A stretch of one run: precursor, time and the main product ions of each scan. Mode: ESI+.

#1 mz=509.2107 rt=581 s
107.0484   9
119.0850   17
133.0641   20
135.0792   10
179.1067   10
409.1443   35
424.1681   100
431.1905   9
453.1708   52
509.2114   86

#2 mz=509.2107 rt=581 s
381.1483   30
424.1539   24
453.1464   45
463.1552   11
474.2036   26
481.2382   13
490.2539   12
491.2653   90
492.2164   100
509.2176   19

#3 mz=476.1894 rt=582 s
119.0342   100
251.1002   32
279.0654   23
356.0331   18
399.1355   45
413.1848   27
420.2266   27
430.1736   91
458.2111   33
459.1953   88

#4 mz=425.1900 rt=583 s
132.9858   43
245.0618   14
275.0507   16
291.0406   60
313.0444   16
369.1830   14
389.1577   14
395.2944   17
407.2148   100
408.2157   28

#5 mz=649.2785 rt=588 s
512.2339   41
514.2430   51
530.2109   100
532.2751   35
558.2105   100
576.1935   88
588.3077   34
614.3007   53
631.3547   28
632.3220   63

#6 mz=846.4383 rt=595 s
415.1630   83
432.2304   65
507.2581   11
586.6002   17
661.5931   100
793.4489   14
811.3149   32
827.5831   19
828.4567   51
829.3210   32

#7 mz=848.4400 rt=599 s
416.2112   25
433.2386   20
649.5933   31
663.6978   36
715.1771   21
747.4672   23
785.3360   27
813.4660   42
830.5256   50
831.3651   100

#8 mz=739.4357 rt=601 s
325.1859   25
469.1797   41
497.1174   22
515.1494   79
603.4167   24
679.3967   52
693.3619   26
704.3705   36
721.3303   100
722.3697   84

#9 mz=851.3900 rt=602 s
421.1462   6
437.1600   100
651.5190   6
652.5319   27
666.5598   12
815.4567   5
816.4164   9
832.7145   7
833.3997   16
834.3690   9

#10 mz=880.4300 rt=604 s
450.2531   29
653.4174   5
665.2700   100
695.7305   7
711.4603   5
824.7667   4
827.3599   7
845.4529   23
862.4923   24
863.5302   7

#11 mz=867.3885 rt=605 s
437.1782   100
453.2842   34
585.6313   5
607.5542   4
682.5448   5
807.5364   3
823.5491   3
832.2775   3
849.3684   19
850.4536   9

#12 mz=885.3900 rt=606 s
283.0845   13
453.1749   68
454.1826   100
455.2317   55
603.5649   7
625.5252   33
643.5214   4
850.5137   5
867.4138   10
885.3928   12

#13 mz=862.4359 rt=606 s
651.6721   39
677.6517   56
695.3812   22
775.5818   14
802.3716   11
809.2709   12
818.5941   11
827.4267   100
844.3398   64
845.4282   69

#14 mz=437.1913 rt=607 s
235.0583   8
367.3099   2
382.2552   2
392.2644   3
402.4026   2
403.3087   3
419.3185   8
420.2493   23
421.2423   21
437.1920   100

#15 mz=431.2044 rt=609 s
119.0444   31
134.9958   100
279.0833   17
280.0639   10
281.1114   12
295.0921   4
297.0878   81
311.1813   3
413.1780   30
414.2184   3

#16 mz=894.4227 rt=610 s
611.5701   19
612.5322   32
634.5620   36
760.4724   29
834.6656   20
841.3259   21
859.4280   90
876.4445   73
877.4215   77
894.4279   100

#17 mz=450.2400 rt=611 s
298.0811   3
299.0867   5
383.2101   15
393.0890   2
394.0852   6
404.1974   2
415.1741   7
431.4048   5
432.4417   23
433.2178   100

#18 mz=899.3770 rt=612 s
453.1644   25
487.2990   10
619.2886   9
639.6281   18
853.3105   12
863.5503   8
869.2328   8
881.5440   42
882.6039   20
899.3881   100

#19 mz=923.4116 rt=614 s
493.1703   33
643.3178   23
663.5905   75
773.3638   49
789.0283   26
863.3546   60
877.5215   25
891.4158   24
905.4754   100
906.4943   33

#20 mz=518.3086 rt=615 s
461.3014   6
462.2722   11
465.3071   8
472.2123   9
482.4147   8
483.2864   71
488.2948   8
500.2499   47
501.2201   100
509.9318   6

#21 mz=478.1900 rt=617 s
119.0368   75
120.0195   40
251.1089   17
253.1289   16
281.1337   13
358.0951   15
415.2099   28
432.2087   100
460.2191   34
461.2133   46

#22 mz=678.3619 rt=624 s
116.8673   2
121.0640   6
133.0851   19
165.0891   3
177.1122   4
184.0725   100
247.2041   11
291.2298   14
316.7100   3
440.6668   3

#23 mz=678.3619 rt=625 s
184.0184   11
291.2409   2
493.2523   17
573.4272   2
617.5312   2
642.4894   1
643.4487   5
660.2915   13
661.4351   100
662.5884   1

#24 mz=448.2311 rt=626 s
107.9400   10
113.0593   94
133.0642   65
213.8088   10
243.1729   11
259.1677   100
271.9198   11
297.1302   19
309.2974   11
334.6997   11

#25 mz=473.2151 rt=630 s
119.0189   76
385.1862   8
386.1538   6
387.1305   18
401.1885   7
417.2208   14
427.1605   33
437.1707   6
455.1828   100
456.2004   25

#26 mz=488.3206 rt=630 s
119.0850   48
120.0882   4
133.0639   6
133.0854   4
135.0797   10
195.1217   9
221.1160   66
277.1779   6
321.2044   100
471.1609   4

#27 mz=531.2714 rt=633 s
119.0534   32
133.0206   31
235.0994   64
237.1344   9
243.0429   30
261.0919   12
279.0760   16
307.0941   67
397.1770   54
411.1574   100

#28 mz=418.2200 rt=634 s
119.0850   100
120.0883   92
121.0916   25
122.0947   4
134.0673   1

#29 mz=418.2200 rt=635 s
119.0482   97
120.0349   100
121.0446   33
127.0214   5
279.1391   7
280.1000   8
296.0837   7
297.0895   23
298.0997   27
401.2036   8

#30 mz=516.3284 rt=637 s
364.1858   11
382.2773   30
415.2413   44
416.2668   11
423.1512   16
460.3022   14
481.2581   30
486.2177   41
498.2885   92
499.3142   100

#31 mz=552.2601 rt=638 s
119.9835   15
137.9720   50
415.1599   12
418.1641   1
479.2673   2
516.2516   11
517.3263   2
534.2529   100
535.2866   13
543.5165   2

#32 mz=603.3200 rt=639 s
201.0396   12
202.0431   9
331.1197   10
401.1651   14
402.1971   22
403.1759   39
513.2428   10
530.2785   21
531.2574   100
585.3169   36

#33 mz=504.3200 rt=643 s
363.2015   5
413.1698   4
415.1965   18
419.2683   4
430.1690   5
458.1740   5
459.2542   7
469.2354   25
486.3607   20
487.2535   100

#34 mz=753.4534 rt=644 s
293.2067   16
339.1636   100
393.3489   16
437.2360   13
693.4085   83
717.4559   15
718.4422   21
723.4329   15
735.3383   88
736.4014   98

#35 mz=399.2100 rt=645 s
119.0850   92
120.0883   56
213.0536   78
285.1389   100
293.1366   13
299.0991   18
329.1661   20
361.2349   14
363.2116   27
367.1624   16

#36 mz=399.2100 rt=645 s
119.0292   100
120.0257   67
121.0376   19
264.0971   10
265.0797   12
285.0981   16
299.1166   13
329.1169   11
363.1654   10
381.1978   21

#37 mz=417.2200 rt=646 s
119.0851   100
120.0885   65
121.0917   17
133.0639   1
417.2238   2

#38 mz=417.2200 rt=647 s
119.0384   100
120.0475   68
121.0369   19
126.9891   7
133.0593   4
278.1362   5
279.0825   8
295.0470   4
296.0820   16
297.0647   27

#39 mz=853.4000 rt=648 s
423.1129   3
437.1791   64
438.1855   100
439.1922   72
554.4132   3
653.5425   4
654.5885   9
668.5754   2
835.5055   6
836.4221   8

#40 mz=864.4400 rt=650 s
563.6529   8
653.5699   72
679.6994   48
763.5121   8
808.3646   11
818.3545   12
820.5419   10
829.4816   35
846.5237   48
847.6169   100

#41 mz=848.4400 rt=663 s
415.3501   75
416.2412   100
417.3430   37
432.2716   31
433.3949   51
649.6802   53
747.5716   55
813.4112   52
830.3730   51
831.5231   66

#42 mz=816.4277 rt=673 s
184.1485   2
402.2417   2
605.5836   16
617.5740   3
629.6089   7
630.5958   8
631.6131   100
781.5219   6
798.4670   7
799.4376   11

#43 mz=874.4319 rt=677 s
559.3444   13
569.3137   16
614.5381   24
689.5502   63
740.4236   19
741.4212   100
787.4787   16
839.3500   28
856.4295   39
857.4014   49

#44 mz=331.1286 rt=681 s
83.0462   9
174.9338   57
180.9512   5
226.9724   7
231.0120   36
275.0149   100
285.1169   5
303.0922   6
312.1931   6
313.1274   38

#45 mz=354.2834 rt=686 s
103.0693   100
175.0561   78
175.9918   2
337.1638   46

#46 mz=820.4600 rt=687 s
401.2027   2
402.2087   2
602.3671   2
603.3674   3
730.4472   6
731.4042   11
785.4665   3
802.5012   61
803.4472   100
804.1266   5

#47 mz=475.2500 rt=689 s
91.0574   8
119.0851   81
120.0885   11
133.0643   100
134.0676   49
135.0797   10
151.0758   10
307.1079   20
363.1697   38
419.2266   8

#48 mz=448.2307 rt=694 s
314.1234   4
392.2321   5
403.2587   4
404.2317   9
413.1976   7
417.2651   6
429.3289   7
430.2458   32
431.1915   100
432.0869   9

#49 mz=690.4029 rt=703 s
255.0842   13
273.1029   11
401.2141   9
455.2622   12
473.2360   23
601.3156   54
619.3085   10
655.3788   100
672.2749   7
673.4004   72

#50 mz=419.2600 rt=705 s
209.0765   33
210.0901   31
251.1288   61
252.1114   100
342.1602   31
363.1618   61
383.1983   22
384.2253   29
401.1736   32
402.2136   26

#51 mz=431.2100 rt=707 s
119.0434   79
120.0281   48
133.0223   72
134.0346   47
317.1268   100
320.9210   39
357.1898   49
361.2583   65
413.2059   77
415.0314   31

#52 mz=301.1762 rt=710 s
227.1571   5
241.1232   6
245.1220   17
255.1506   20
257.1411   5
259.2211   7
265.2048   8
273.1777   14
282.2279   8
283.1682   100

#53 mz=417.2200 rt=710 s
91.0575   2
119.0851   100
120.0884   57
121.0917   18
133.0643   4
265.1403   4
328.9629   2
344.9734   2
345.9767   2
346.9725   15

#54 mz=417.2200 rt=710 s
119.0446   100
120.0383   69
121.0373   19
126.9769   7
132.9965   7
279.0734   9
295.0738   6
296.0669   18
297.0839   27
399.2036   16

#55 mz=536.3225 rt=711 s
115.0749   100
149.0444   9
184.0724   5
189.0941   4
281.0498   14
299.0604   21
344.9761   3
415.0347   6
460.9511   4
520.9158   25

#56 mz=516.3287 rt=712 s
119.0173   8
373.1465   23
414.2622   8
443.2695   12
460.2079   12
470.2384   9
481.2770   10
498.2845   21
499.2884   100
507.2680   7

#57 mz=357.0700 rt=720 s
91.0571   15
223.1431   10
237.1449   8
285.0082   35
286.0085   41
287.0054   100
319.2220   13
321.2388   18
339.1943   18
357.0657   92

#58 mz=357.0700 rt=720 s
223.1149   9
268.9849   18
287.0914   7
301.1316   29
311.1514   9
319.2317   11
321.2091   72
329.2899   7
338.2165   17
339.2002   100

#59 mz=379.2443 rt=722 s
259.1076   11
261.0917   3
279.1332   100
323.2025   4
333.2006   2
347.1641   2
349.2310   8
351.2583   2
361.1923   30
362.1816   2

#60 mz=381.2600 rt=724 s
185.0551   49
279.1399   16
280.1711   35
281.1639   14
325.1990   16
335.1886   23
345.2052   14
349.2418   14
363.2167   100
364.1893   17

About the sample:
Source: Homo sapiens
MS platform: LTQ Orbitrap Velos
Preparation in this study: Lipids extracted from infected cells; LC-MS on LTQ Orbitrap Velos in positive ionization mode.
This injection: strain: 2B4; method: lipidomics, positive ionization, LTQ Orbitrap Velos; dose: MOI 5; time: 24 h post-infection; material: cells; treatment: mock infection
Title: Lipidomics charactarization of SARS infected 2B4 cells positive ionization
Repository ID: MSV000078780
